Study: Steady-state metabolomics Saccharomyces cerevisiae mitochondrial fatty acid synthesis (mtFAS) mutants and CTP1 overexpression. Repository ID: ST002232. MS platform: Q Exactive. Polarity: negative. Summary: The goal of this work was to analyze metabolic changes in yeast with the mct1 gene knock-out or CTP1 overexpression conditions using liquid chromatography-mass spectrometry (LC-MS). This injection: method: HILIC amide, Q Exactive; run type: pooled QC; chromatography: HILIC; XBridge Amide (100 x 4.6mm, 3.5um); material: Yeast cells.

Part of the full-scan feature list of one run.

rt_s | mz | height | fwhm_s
368 | 130.041 | 1.8e6 | 2
368 | 124.052 | 1.6e6 | 2
368 | 92.026 | 1.6e6 | 2
368 | 145.052 | 1.3e6 | 2
368 | 107.037 | 1.3e6 | 2
368 | 116.026 | 1.2e6 | 2
368 | 99.020 | 1.2e6 | 2
368 | 82.030 | 9.8e5 | 2
368 | 108.021 | 9.7e5 | 1
368 | 122.036 | 2.4e6 | 2
368 | 90.010 | 2.1e6 | 3
368 | 132.057 | 2.0e6 | 2
368 | 131.037 | 1.6e6 | 2
368 | 95.025 | 1.6e6 | 2
368 | 136.052 | 1.5e6 | 2
368 | 107.025 | 1.5e6 | 2
368 | 120.021 | 1.5e6 | 2
368 | 118.041 | 1.4e6 | 2
368 | 105.046 | 1.3e6 | 2
368 | 121.041 | 1.2e6 | 2
368 | 137.036 | 1.2e6 | 2
368 | 101.000 | 1.1e6 | 3
368 | 157.052 | 1.1e6 | 2
368 | 124.015 | 1.0e6 | 2
368 | 110.036 | 9.9e5 | 2
369 | 134.895 | 6.5e6 | 1
369 | 133.051 | 2.9e6 | 1
369 | 91.030 | 1.6e6 | 1
369 | 93.010 | 2.2e6 | 3
369 | 90.010 | 1.9e6 | 2
369 | 130.041 | 1.3e6 | 1
369 | 132.057 | 1.2e6 | 1
369 | 131.037 | 1.1e6 | 1
369 | 120.057 | 1.0e6 | 1
369 | 116.026 | 9.8e5 | 1
370 | 109.041 | 1.1e6 | 2
372 | 134.048 | 1.5e6 | 41
372 | 96.960 | 1.4e6 | 12
373 | 348.983 | 2.9e6 | 5
373 | 85.004 | 2.6e6 | 6
373 | 487.195 | 1.6e6 | 4
373 | 210.945 | 3.3e6 | 4
374 | 255.935 | 9.4e5 | 4
374 | 112.024 | 1.7e6 | 7
376 | 106.041 | 2.3e6 | 1
377 | 239.988 | 2.2e6 | 6
377 | 151.026 | 1.4e6 | 8
378 | 85.005 | 1.3e6 | 1
379 | 89.025 | 1.9e6 | 14
385 | 133.051 | 3.4e6 | 31
392 | 106.041 | 2.3e6 | 2
395 | 385.179 | 1.5e6 | 4
395 | 184.010 | 1.3e6 | 41
397 | 144.103 | 9.8e5 | 9
398 | 88.041 | 1.8e6 | 5
398 | 318.029 | 1.8e6 | 5
399 | 215.083 | 1.1e6 | 10
399 | 201.026 | 3.9e6 | 42
400 | 106.041 | 1.5e6 | 2
400 | 202.988 | 9.6e5 | 37
401 | 187.010 | 9.6e5 | 39
402 | 217.003 | 2.8e6 | 42
404 | 172.062 | 2.3e6 | 6
405 | 160.062 | 3.6e6 | 6
408 | 116.051 | 3.4e6 | 2
408 | 758.047 | 1.0e6 | 9
408 | 116.036 | 2.5e6 | 3
408 | 74.025 | 1.9e6 | 7
409 | 111.020 | 1.9e6 | 10
409 | 106.041 | 1.1e6 | 2
409 | 164.064 | 9.6e5 | 6
409 | 194.906 | 1.6e6 | 7
409 | 217.119 | 1.5e6 | 4
409 | 142.051 | 1.2e6 | 4
409 | 146.966 | 2.6e6 | 29
409 | 288.060 | 4.2e6 | 3
410 | 157.062 | 1.5e6 | 6
410 | 116.929 | 6.0e6 | 12
410 | 109.041 | 2.9e6 | 8
410 | 390.143 | 1.3e6 | 7
410 | 180.067 | 1.1e6 | 4
410 | 246.075 | 9.5e5 | 9
410 | 445.128 | 2.4e6 | 4
410 | 429.154 | 2.2e6 | 4
410 | 100.934 | 1.1e6 | 3
411 | 241.007 | 1.2e6 | 3
411 | 115.921 | 2.0e6 | 4
411 | 259.018 | 1.7e6 | 3
411 | 272.997 | 1.9e6 | 3
411 | 72.009 | 1.6e6 | 9
411 | 445.092 | 1.3e6 | 7
411 | 340.033 | 1.1e6 | 9
411 | 257.977 | 1.0e6 | 2
411 | 116.051 | 6.5e6 | 8
411 | 136.892 | 5.1e6 | 3
411 | 135.895 | 2.2e6 | 3
411 | 424.081 | 2.2e6 | 6
411 | 383.097 | 1.5e6 | 4
411 | 192.067 | 1.5e6 | 8
411 | 406.117 | 1.2e6 | 6
